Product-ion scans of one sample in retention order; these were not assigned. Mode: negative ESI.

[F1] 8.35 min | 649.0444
mass/charge	I
649.0464	100
435.0228	19
580.0521	3
60.9324	3
629.0382	3
213.0146	2
367.0172	2
347.0149	2
326.6948	2

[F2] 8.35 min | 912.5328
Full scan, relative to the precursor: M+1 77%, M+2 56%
mass/charge	I
215.1661	100
327.2331	51
283.2438	24
215.1404	22
301.7046	15
78.9580	13
211.1606	10
222.9971	9
332.9880	9
76.9277	8

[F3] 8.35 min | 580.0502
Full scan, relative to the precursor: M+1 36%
mass/charge	I
580.0504	100
367.0353	9
60.9410	2
559.0408	2
560.0457	2
491.0477	1
236.8850	1
404.0432	1

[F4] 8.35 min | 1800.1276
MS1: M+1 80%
mass/charge	I
327.2335	100
283.2433	44
862.5506	26
712.5264	22
1329.3401	8
272.4792	8
168.0440	8
545.7051	8
558.9896	8
362.2215	7

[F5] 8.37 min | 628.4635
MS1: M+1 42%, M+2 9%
mass/charge	I
362.2379	100
628.4627	10

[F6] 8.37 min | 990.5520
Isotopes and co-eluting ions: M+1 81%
mass/charge	I
215.0598	100
112.9848	82
215.0338	28
492.3306	9
314.2927	9
406.2750	8
143.1456	8
115.0794	7

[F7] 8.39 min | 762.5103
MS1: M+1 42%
mass/charge	I
253.2178	100
301.2182	74
277.2172	24
257.2278	21
275.2037	15
168.0428	13
78.9583	13
279.2344	12
60.9301	9
224.0696	7

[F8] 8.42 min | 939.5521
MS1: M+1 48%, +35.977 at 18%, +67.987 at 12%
mass/charge	I
702.2036	100
123.9893	71
355.2474	61
307.1693	57

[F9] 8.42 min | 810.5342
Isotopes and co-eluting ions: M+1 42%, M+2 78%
mass/charge	I
277.2183	100
265.2189	69
267.2350	58
275.2021	40
170.0608	20
83.1034	19
95.9720	16

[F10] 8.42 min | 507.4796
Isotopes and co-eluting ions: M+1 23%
mass/charge	I
507.4793	100
60.9400	1
167.8789	1
134.1498	1

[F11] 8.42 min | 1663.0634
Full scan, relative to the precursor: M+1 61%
mass/charge	I
277.2176	100
327.2341	60
283.2412	38
278.2187	25
328.2340	24
702.0514	15
701.9285	15
474.2614	12
177.9844	11
206.7534	10

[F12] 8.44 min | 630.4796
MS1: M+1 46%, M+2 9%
mass/charge	I
630.4789	100
362.2377	65
404.2500	18
345.2100	7
364.2390	7
80.9641	5
363.2433	4
79.9563	4
60.9340	3
60.9310	3

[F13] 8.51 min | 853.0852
mass/charge	I
853.0892	100
277.2175	39
702.4505	36
60.9341	30
78.9578	25
327.2313	22
213.0151	22
60.9311	19
152.9958	18
708.3217	15

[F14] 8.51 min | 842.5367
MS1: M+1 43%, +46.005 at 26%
mass/charge	I
307.2280	100
327.2328	46
283.2450	26
78.9582	20
168.0428	16
702.4631	12
224.0723	10
60.9308	9
612.8767	7
555.3931	6

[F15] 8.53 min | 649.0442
mass/charge	I
649.0457	100
435.0220	19
60.9407	3
213.0157	3
347.0115	3
60.9372	3
580.0441	2
629.0352	2
367.0197	2
387.0250	2

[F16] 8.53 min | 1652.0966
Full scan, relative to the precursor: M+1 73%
mass/charge	I
301.2185	100
279.2331	85
788.5305	41
301.6519	37
277.2150	30
711.4676	27
711.3243	24
303.2309	23
257.2270	17
564.4308	14

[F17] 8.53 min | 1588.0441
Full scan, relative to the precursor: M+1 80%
mass/charge	I
218.9843	100
277.2155	87
327.2311	76
283.2429	51
303.2314	40
784.4984	28
196.0381	23
1283.5604	23
189.9689	21
1099.0934	20

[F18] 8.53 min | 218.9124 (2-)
mass/charge	I
174.9899	100
178.9925	83
198.9996	80
170.9871	55
198.9821	55
190.9926	35
175.0363	22
154.9927	22
158.8926	22
132.9905	16

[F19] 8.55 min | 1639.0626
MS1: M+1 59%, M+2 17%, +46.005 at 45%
mass/charge	I
215.1651	100
327.2340	87
283.2445	41
328.2343	23
140.0110	15
196.0386	12
525.2809	9
212.8673	8
1364.0657	8
1174.3420	7

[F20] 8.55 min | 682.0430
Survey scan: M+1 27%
mass/charge	I
453.0335	100
682.0443	44
213.0142	32
143.0109	18
650.0554	9
60.9276	8
452.0367	6
229.0090	5
538.5817	5
221.0901	4

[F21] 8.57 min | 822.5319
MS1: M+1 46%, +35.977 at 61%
mass/charge	I
227.2017	100
327.2336	64
301.2187	46
277.2180	46
283.2445	37
253.2179	32
315.2337	31
140.0109	26
60.9339	23
78.9581	22

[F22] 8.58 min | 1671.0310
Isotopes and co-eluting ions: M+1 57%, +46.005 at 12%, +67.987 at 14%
mass/charge	I
327.2336	100
283.2425	45
301.7025	26
328.2327	25
140.0114	15
702.3597	12
284.2451	11
834.5043	10
196.0363	10
814.4374	9

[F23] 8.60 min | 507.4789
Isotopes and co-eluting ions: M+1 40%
mass/charge	I
507.4790	100
140.0109	3
60.9320	2
78.9579	2
60.9351	1
160.9040	1

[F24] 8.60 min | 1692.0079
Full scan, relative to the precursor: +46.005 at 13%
mass/charge	I
327.2339	100
283.2442	46
255.2311	21
241.0109	15
301.7036	15
140.0112	13
524.2776	12
855.5105	12
834.5112	9
701.7407	8

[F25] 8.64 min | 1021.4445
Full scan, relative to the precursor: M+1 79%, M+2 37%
mass/charge	I
573.1973	100
78.9583	77
196.0377	58
301.7119	51
711.3503	45
308.9714	40
711.4789	33
280.9778	32
543.1915	30
178.8846	19

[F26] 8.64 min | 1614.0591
mass/charge	I
327.2338	100
283.2437	45
140.0118	17
834.5161	10
524.2808	9
702.4918	9
229.1957	9
328.2359	7
196.0379	7
327.1934	6

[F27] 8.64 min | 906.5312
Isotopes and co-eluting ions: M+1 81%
mass/charge	I
152.9950	100
216.9938	76
78.9580	61
355.2646	55
327.2325	21
96.9688	17
491.2654	12
311.2739	11
209.8322	9

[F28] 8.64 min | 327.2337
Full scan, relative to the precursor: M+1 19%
mass/charge	I
327.2315	100
306.9986	51
283.2443	37
216.9892	32
59.0129	28
286.9909	21
229.1965	12
278.9879	9
240.9892	8
266.9860	8

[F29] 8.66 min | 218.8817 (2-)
mass/charge	I
174.9895	100
198.9997	100
178.9925	63
198.9820	52
170.9873	47
60.9393	42
190.9920	41
175.0380	34
132.9907	30
171.0047	20

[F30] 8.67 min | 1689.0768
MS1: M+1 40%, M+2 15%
mass/charge	I
327.2335	100
283.2442	41
328.2348	21
712.0218	19
301.7114	18
284.2450	13
196.0386	13
140.0121	11
835.5193	9
227.4073	9

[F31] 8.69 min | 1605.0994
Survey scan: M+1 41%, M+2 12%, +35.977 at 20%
mass/charge	I
279.2335	100
277.2179	76
280.2365	25
764.5320	21
711.1125	20
278.2191	19
765.5342	14
846.3040	6
252.9639	6
120.9251	5

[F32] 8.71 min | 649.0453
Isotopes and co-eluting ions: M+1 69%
mass/charge	I
649.0463	100
435.0229	19
629.0359	4
213.0164	3
347.0125	3
580.0519	2
367.0232	2
60.9372	2
387.0203	2
60.9291	2

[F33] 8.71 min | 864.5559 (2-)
mass/charge	I
329.2440	100
711.1379	100
435.0208	72
651.0545	43
346.8842	43
1528.1259	41
389.7646	39
430.1382	39
132.5800	34
379.4480	34

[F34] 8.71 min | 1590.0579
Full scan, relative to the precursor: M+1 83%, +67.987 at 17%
mass/charge	I
303.2331	100
327.2337	94
283.2422	42
810.5114	20
702.2153	17
140.0118	17
500.2799	14
225.3682	13
277.2173	13

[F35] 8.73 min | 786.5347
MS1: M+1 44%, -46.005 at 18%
mass/charge	I
241.2173	100
277.2178	93
279.2353	18
329.2505	18
303.2344	12
78.9581	12
60.9339	11
701.7141	10
301.7104	8
168.0438	6

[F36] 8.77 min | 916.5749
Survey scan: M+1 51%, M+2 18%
mass/charge	I
321.2440	100
327.2330	52
112.9845	29
283.2439	28
182.8895	10
856.5583	10
78.9578	10
157.1449	9
619.0717	8
237.1637	8

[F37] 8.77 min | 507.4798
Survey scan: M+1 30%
mass/charge	I
507.4789	100
60.9349	2
60.9317	2
328.1252	1
488.3463	1

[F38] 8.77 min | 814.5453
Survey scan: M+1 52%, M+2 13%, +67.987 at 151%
mass/charge	I
279.2336	100
303.2337	93
305.2496	74
301.2178	62
277.2178	37
78.9582	24
168.0434	24
307.2283	21
301.7031	20
224.0697	19

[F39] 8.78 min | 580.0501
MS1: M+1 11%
mass/charge	I
580.0501	100
367.0356	10
215.1300	7
215.1568	4
559.0387	2
60.8867	2
223.0023	2
281.2492	2
560.0444	2
78.9579	2

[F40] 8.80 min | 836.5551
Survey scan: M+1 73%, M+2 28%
mass/charge	I
267.2335	100
301.2178	90
257.2282	21
78.9581	18
60.9297	17
702.2363	17
328.2388	16
327.2339	13
59.0130	12
284.2504	10

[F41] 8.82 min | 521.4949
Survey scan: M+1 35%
mass/charge	I
521.4952	100
481.0063	2
501.0132	2
57.0336	2
201.1204	1
138.8861	1
62.9686	1
161.9836	1
85.8850	1

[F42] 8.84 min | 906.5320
mass/charge	I
152.9953	100
355.2664	65
78.9580	55
491.2605	22
301.7036	20
701.9684	15
313.6627	10
327.2351	9

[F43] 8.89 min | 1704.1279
mass/charge	I
279.2332	100
327.2339	44
814.5416	27
283.2418	17
301.6504	10
224.0689	9
712.1239	9
329.2472	6
168.0423	6
277.2177	5

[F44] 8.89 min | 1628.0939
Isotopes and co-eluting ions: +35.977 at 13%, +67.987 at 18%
mass/charge	I
279.2338	100
255.2341	77
327.2343	53
275.2016	53
814.5439	43
712.1602	33
738.5148	29
283.2420	21
277.2150	20
877.2839	15

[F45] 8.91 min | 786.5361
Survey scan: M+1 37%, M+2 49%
mass/charge	I
241.2179	100
277.2178	68
305.2486	19
301.2177	18
303.2330	14
712.3419	14
239.2009	13
60.9403	8
712.1953	8
726.5070	8

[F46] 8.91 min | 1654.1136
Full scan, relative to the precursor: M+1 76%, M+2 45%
mass/charge	I
215.1150	100
279.2333	53
281.2471	33
275.1996	33
327.2318	26
277.2150	21
814.5441	17
215.0897	16
283.2412	11
1642.8102	10

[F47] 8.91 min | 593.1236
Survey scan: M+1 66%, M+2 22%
mass/charge	I
89.0418	100
593.1232	47
215.0985	34
340.9820	22
431.0330	10
415.0031	8
413.0254	7
163.0616	5
60.9011	4

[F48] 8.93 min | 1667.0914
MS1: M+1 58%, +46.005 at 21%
mass/charge	I
327.2328	100
329.2486	85
283.2419	51
712.5241	44
328.2344	32
301.6501	32
330.2520	23
140.0117	19
837.5408	18
526.2997	14

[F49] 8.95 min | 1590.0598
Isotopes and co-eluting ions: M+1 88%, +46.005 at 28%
mass/charge	I
327.2332	100
303.2308	67
301.6584	65
283.2410	60
329.2471	57
702.1823	32
253.2154	30
1495.9882	21
872.1849	20
301.2147	20

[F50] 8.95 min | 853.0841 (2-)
mass/charge	I
853.0888	100
280.2369	13
279.2334	11
792.5497	6
305.2467	5
304.2364	5
303.2296	4
281.2360	4
306.2487	4
278.2172	3

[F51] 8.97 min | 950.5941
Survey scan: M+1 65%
mass/charge	I
327.2347	100
283.2427	72
355.2658	67
78.9582	41
701.3957	30
224.0705	20
168.0433	19
229.1965	17
360.4109	16
381.4200	15

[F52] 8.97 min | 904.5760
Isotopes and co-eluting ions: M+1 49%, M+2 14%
mass/charge	I
335.2602	100
301.2177	99
257.2285	27
327.2336	23
702.0843	19
78.9582	15
701.9712	15
329.2483	15
491.4088	14
283.2453	11

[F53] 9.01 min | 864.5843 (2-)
mass/charge	I
327.2299	100
283.2415	93
435.0195	64
705.0859	55
1714.6157	51
329.2476	49
741.3112	48
436.0289	47
258.4921	46
660.7922	43

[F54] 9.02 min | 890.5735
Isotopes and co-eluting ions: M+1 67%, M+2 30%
mass/charge	I
327.2338	100
355.2659	70
283.2434	66
78.9580	41
168.0422	34
702.6815	28
224.0695	20
154.8231	11
873.3705	10
96.0274	9

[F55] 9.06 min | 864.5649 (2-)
mass/charge	I
301.7050	100
327.2292	100
329.2481	50
283.2407	45
436.0245	44
701.9033	38
435.0197	33
1688.5634	32
1393.4550	30
460.6933	29

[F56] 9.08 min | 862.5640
mass/charge	I
301.7086	100
213.0158	96
60.9298	83
701.7160	80
299.9792	50
60.9328	49
373.9178	46
404.7612	45
431.6572	43
101.8828	41

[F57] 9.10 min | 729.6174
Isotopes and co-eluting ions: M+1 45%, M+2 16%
mass/charge	I
702.1249	100
60.9329	64
681.4559	59
438.2226	57
406.3727	50

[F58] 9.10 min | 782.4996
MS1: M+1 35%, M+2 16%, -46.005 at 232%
mass/charge	I
281.2489	100
152.9953	73
78.9580	44
277.2185	39
417.2452	14
253.2198	12
702.0150	11
60.9326	10
60.9297	9
255.2338	9

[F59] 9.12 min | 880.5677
mass/charge	I
277.2181	100
152.9953	53
335.2586	38
78.9579	34
329.2483	24
301.7032	19
327.2328	16
702.3740	13
465.2388	9
463.2244	9

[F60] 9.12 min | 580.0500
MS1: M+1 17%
mass/charge	I
580.0503	100
367.0347	9
560.0415	3
60.9425	2
559.0400	2
78.9580	1
187.8342	1
60.9392	1
392.0550	1
425.9760	1

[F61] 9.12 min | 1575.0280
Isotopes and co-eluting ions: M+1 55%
mass/charge	I
279.2330	100
327.2330	67
301.6543	35
710.7971	32
283.2411	31
710.9284	27
280.2352	25
140.0112	18
602.4433	15
381.1015	15

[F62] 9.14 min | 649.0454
mass/charge	I
649.0462	100
435.0236	17
629.0410	4
60.9359	3
213.0144	3
521.0166	2
60.9328	2
433.2004	2
107.9761	1
95.9930	1

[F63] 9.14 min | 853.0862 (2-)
mass/charge	I
853.0913	100
280.2368	46
60.9344	41
303.2321	38
304.2376	38
61.9872	37
279.2354	33
702.2331	24
213.0155	20
281.2426	16

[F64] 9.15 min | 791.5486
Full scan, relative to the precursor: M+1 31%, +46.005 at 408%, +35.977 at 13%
mass/charge	I
279.2336	100
303.2337	90
304.2368	74
280.2368	72
78.9579	37
152.9959	31
168.0426	20
61.9873	18
253.2180	16
60.9309	14

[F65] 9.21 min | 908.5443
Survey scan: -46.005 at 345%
mass/charge	I
152.9955	100
357.2807	81
78.9583	72
281.2495	35
96.9684	20
493.2737	18
282.2513	18
327.2357	15
241.0130	13
608.4443	13

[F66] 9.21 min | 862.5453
mass/charge	I
60.9349	100
301.7081	88
701.9188	79
134.0500	37
296.1703	36
646.8722	36

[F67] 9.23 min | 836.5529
mass/charge	I
329.2486	100
327.2328	75
283.2447	52
241.2185	47
140.0117	44
285.2594	43
78.9579	37
60.9348	28
196.0380	20
701.6721	17

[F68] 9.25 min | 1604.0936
mass/charge	I
255.2332	100
301.2179	99
764.5241	42
257.2276	20
711.9814	12
480.3079	9
224.0682	7
1110.9518	5
566.2243	5
1491.7638	5

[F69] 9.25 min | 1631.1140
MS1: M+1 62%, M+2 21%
mass/charge	I
301.2176	100
281.2493	70
255.2336	48
302.2211	27
301.7086	23
257.2253	20
764.5277	19
256.2346	17
282.2496	16
712.5477	13

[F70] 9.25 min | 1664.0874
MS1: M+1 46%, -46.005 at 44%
mass/charge	I
281.2495	100
241.0121	79
883.5381	58
884.5405	57
303.2329	52
152.9957	32
282.2508	22
712.4850	18
223.0001	18
255.2321	16

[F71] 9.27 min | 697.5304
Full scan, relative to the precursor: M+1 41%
mass/charge	I
78.9581	100
168.0427	82
697.5298	40
60.9345	4
301.7080	4

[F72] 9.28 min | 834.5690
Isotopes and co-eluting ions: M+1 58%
mass/charge	I
327.2333	100
281.2488	67
152.9952	66
78.9580	60
282.2530	55
283.2425	49
241.0118	45
253.2167	44
254.2207	26
60.9309	23

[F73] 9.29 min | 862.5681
mass/charge	I
301.7082	100
213.0146	99
60.9349	88
702.0358	58
743.7797	55
60.9380	43
267.2342	41
258.0452	38
218.8704	36
73.1013	34

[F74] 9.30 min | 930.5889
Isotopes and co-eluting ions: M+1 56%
mass/charge	I
335.2609	100
327.2330	88
283.2431	49
78.9580	23
701.3264	16
229.1940	14
710.1089	13
701.9270	12
65.9649	12
700.9916	12

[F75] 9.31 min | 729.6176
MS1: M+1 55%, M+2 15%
mass/charge	I
712.1712	100
60.9435	68
503.4949	40
218.8762	37
237.0193	37
63.0413	36
529.6509	35
138.9656	34
204.8690	33
68.0833	33

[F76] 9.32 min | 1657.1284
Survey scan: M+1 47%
mass/charge	I
281.2490	100
301.2178	87
790.5399	32
282.2500	26
791.5496	24
302.2185	19
257.2279	14
702.4464	13
506.3271	11
203.1800	9

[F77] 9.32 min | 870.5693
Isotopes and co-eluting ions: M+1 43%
mass/charge	I
335.2596	100
327.2343	54
283.2436	20
711.3087	18
78.9581	14
168.0429	14
60.9418	13
224.0710	12
344.8598	5
107.9393	5

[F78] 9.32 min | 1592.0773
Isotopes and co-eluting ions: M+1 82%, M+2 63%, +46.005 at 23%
mass/charge	I
305.2499	100
327.2295	83
283.2425	39
301.7064	37
702.0759	30
1280.2639	23
615.2994	23
140.0114	21
283.5121	21
153.1217	21

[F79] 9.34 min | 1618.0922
mass/charge	I
327.2333	100
305.2468	85
329.2484	52
283.2429	44
301.6572	34
701.5090	31
301.2166	27
439.9334	27
291.6538	26
281.2462	22

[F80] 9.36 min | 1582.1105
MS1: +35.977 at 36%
mass/charge	I
279.2334	100
255.2334	80
277.2177	61
766.5396	15
740.5298	14
281.2487	13
168.0426	6
224.0687	5
702.7419	5
301.2166	4

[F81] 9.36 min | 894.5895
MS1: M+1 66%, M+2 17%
mass/charge	I
277.2179	100
349.2758	50
112.9845	28
78.9581	10
702.4014	7
277.2502	6
168.0433	5
269.2496	5
327.2343	5
91.0725	4

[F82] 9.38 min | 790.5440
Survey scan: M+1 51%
mass/charge	I
281.2493	100
301.2179	72
255.2334	28
78.9577	20
277.2181	16
257.2281	14
168.0430	14
224.0692	13
60.9371	11
253.2188	10

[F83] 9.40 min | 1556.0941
mass/charge	I
277.2179	100
255.2333	98
740.5261	30
168.0429	5

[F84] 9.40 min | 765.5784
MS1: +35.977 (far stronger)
mass/charge	I
78.9581	100
168.0428	95
705.5556	46
279.2335	35
277.2180	32
255.2343	28
281.2499	22
301.2191	14
256.2369	12
60.9348	9

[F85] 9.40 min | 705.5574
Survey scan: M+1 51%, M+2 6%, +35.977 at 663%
mass/charge	I
78.9581	100
168.0427	85
705.5563	28
60.9349	4

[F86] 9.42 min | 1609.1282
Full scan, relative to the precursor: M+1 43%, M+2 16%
mass/charge	I
277.2178	100
281.2493	78
279.2339	39
278.2201	25
766.5327	20
282.2532	20
767.5411	18
280.2357	10
168.0426	6
1136.5406	5

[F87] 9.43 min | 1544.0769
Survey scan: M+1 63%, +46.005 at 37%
mass/charge	I
279.2330	100
303.2332	81
281.2458	23
710.6625	21
762.5160	19
277.2160	17
241.2156	16
255.2315	15
329.2460	14
301.2156	14

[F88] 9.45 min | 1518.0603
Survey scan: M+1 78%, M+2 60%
mass/charge	I
301.2185	100
255.2335	88
303.2334	72
279.2317	49
281.2480	44
762.5106	26
736.5024	24
257.2254	22
277.2168	14
140.0107	13

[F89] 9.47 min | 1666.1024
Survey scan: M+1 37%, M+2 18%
mass/charge	I
283.2648	100
884.5380	72
241.0126	65
883.5352	60
301.2180	34
152.9957	26
284.2650	22
223.0003	21
581.3127	13
419.2554	12

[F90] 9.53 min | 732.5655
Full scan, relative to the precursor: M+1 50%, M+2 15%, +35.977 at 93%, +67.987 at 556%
mass/charge	I
59.0128	100
89.0234	78
326.2699	49
71.0127	42
119.0345	30
101.0234	27
710.3464	19
225.2226	17
113.0236	16
60.9413	12

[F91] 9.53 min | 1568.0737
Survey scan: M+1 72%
mass/charge	I
281.2490	100
301.2179	91
255.2340	23
257.2284	21
762.5032	15
140.0117	10
478.2984	9
196.0385	6
203.1800	5

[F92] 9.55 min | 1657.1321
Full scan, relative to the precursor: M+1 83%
mass/charge	I
255.2332	100
327.2332	38
256.2362	19
283.2433	18
791.5441	17
790.5393	16
328.2342	9
168.0438	5
702.1708	4
284.2458	4

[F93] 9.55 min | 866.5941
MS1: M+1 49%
mass/charge	I
327.2344	100
60.9333	35
281.2490	30
283.2433	28
301.7045	27
702.0129	26
496.3395	25
78.9579	15
229.1956	15
778.3702	14

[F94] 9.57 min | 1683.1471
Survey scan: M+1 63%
mass/charge	I
281.2492	100
255.2336	71
327.2339	68
282.2525	25
283.2448	25
328.2341	17
791.5513	15
816.5616	15
790.5495	15
168.0431	13

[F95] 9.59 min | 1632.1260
mass/charge	I
255.2332	100
277.2179	70
281.2490	53
327.2343	44
790.5471	21
766.5435	21
303.2303	20
283.2412	18
301.7091	17
279.2315	16

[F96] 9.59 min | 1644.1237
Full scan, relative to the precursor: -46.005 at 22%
mass/charge	I
255.2334	100
269.2492	98
327.2338	94
301.2184	75
790.5381	47
778.5427	47
283.2414	43
329.2454	34
257.2273	20
331.2617	20

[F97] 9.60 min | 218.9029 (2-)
mass/charge	I
174.9895	100
198.9999	78
198.9816	63
178.9925	60
170.9873	46
190.9919	39
175.0371	24
60.5850	22
61.1106	21
59.5859	21

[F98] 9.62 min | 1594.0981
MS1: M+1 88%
mass/charge	I
303.2347	100
255.2333	89
279.2313	85
301.2162	71
709.9330	62
241.2157	60
327.2309	58
281.2469	52
305.2478	30
790.5395	28

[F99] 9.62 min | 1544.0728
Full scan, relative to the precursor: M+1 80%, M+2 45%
mass/charge	I
277.2180	100
279.2335	63
281.2490	52
738.5086	16
255.2330	11
140.0115	8
196.0374	5
301.2145	5

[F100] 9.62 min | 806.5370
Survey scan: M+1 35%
mass/charge	I
349.2754	100
277.2175	45
255.2337	42
152.9953	19
78.9581	17
327.2345	8
391.2270	7
140.0117	6
60.9334	6
701.5066	5

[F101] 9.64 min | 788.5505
mass/charge	I
303.2329	100
279.2343	84
241.2186	66
305.2493	65
307.2645	55
301.2181	51
265.2166	36
255.2327	33
702.2983	22
60.9381	21

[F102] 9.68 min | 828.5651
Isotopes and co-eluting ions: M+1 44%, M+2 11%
mass/charge	I
288.2931	100
241.2174	91
241.0121	43
78.9581	36
828.5704	36
152.9954	23
223.0007	17
60.9343	14
377.2094	11
96.9690	10

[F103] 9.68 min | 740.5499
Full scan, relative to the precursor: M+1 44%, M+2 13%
mass/charge	I
288.2931	100
241.2176	36
277.2172	19
278.2213	16
740.5466	9
281.2495	9
152.9952	9
282.2524	9
279.2259	7
78.9580	6

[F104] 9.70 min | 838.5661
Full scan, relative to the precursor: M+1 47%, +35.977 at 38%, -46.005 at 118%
mass/charge	I
301.2180	100
269.2499	90
78.9581	44
277.2178	35
281.2502	32
60.9374	31
329.2485	24
701.5974	21
141.9597	16
168.0429	11

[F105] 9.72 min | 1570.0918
mass/charge	I
277.2179	100
281.2493	54
738.5125	10
140.0115	4

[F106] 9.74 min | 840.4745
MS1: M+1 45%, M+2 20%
mass/charge	I
78.9580	100
241.2178	50
288.2937	42
100.9328	42
840.4722	40
179.8923	38
152.9958	34
116.9276	31
279.2329	25
301.2180	22

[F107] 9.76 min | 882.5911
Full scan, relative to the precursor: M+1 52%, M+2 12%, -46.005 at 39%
mass/charge	I
279.2334	100
335.2598	33
78.9580	10
241.0116	6
701.6771	6
168.0437	5
224.0696	5
152.9948	4
822.5678	4

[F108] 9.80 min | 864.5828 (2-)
mass/charge	I
269.2462	100
327.2298	34
436.0258	34
789.3292	32
367.0150	29
225.3635	26

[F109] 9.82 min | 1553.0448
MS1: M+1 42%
mass/charge	I
281.2487	100
327.2337	97
255.2334	77
283.2420	55
301.7084	35
282.2500	33
328.2344	25
709.7479	24
140.0118	16
370.2766	12

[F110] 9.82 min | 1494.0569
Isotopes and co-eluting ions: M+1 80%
mass/charge	I
327.2334	100
255.2333	90
281.2487	66
283.2445	45
762.5064	22
140.0112	17
452.2770	13
788.5278	10
196.0370	10
709.7388	10

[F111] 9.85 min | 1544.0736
mass/charge	I
255.2334	100
327.2336	70
283.2437	32
762.5109	19
452.2791	14
140.0113	10
196.0378	7
229.1948	6
710.7528	5
281.2483	4

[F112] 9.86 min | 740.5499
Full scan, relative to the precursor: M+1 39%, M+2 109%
mass/charge	I
288.2929	100
241.2171	32
255.2334	18
277.2164	18
152.9953	12
78.9582	8
701.5316	7
60.9365	7
301.7049	6
740.5421	6

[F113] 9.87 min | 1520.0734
mass/charge	I
281.2490	100
327.2336	86
255.2334	45
283.2433	36
788.5280	20
301.7097	14
140.0115	14
196.0380	13
709.7532	13
762.5139	12

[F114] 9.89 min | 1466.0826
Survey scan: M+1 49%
mass/charge	I
255.2334	100
327.2335	70
283.2439	33
328.2376	23
256.2374	22
762.5158	16
140.0111	13
452.2789	12
196.0373	12
763.5130	11

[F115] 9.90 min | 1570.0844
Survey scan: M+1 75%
mass/charge	I
327.2335	100
281.2491	98
255.2336	77
283.2442	44
788.5234	17
762.5029	17
140.0114	16
168.0431	14
478.2939	12
452.2786	12

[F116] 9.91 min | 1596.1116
mass/charge	I
281.2492	100
327.2332	85
255.2339	57
253.2178	45
283.2425	39
269.2490	35
788.5272	18
716.5306	17
709.6100	15
804.5612	15

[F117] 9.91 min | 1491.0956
mass/charge	I
281.2490	100
327.2337	70
283.2433	29
788.5242	25
140.0113	12
478.2948	11
196.0375	8

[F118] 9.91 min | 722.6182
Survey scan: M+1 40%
mass/charge	I
78.9581	100
168.0427	69
722.6184	30
302.2218	6
301.2173	5

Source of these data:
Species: Danio rerio
MS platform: Thermo Q Exactive HF-X Orbitrap
Material: muscle
Time: 4 weeks
Method: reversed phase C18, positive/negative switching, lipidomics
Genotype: tango2 mutant
This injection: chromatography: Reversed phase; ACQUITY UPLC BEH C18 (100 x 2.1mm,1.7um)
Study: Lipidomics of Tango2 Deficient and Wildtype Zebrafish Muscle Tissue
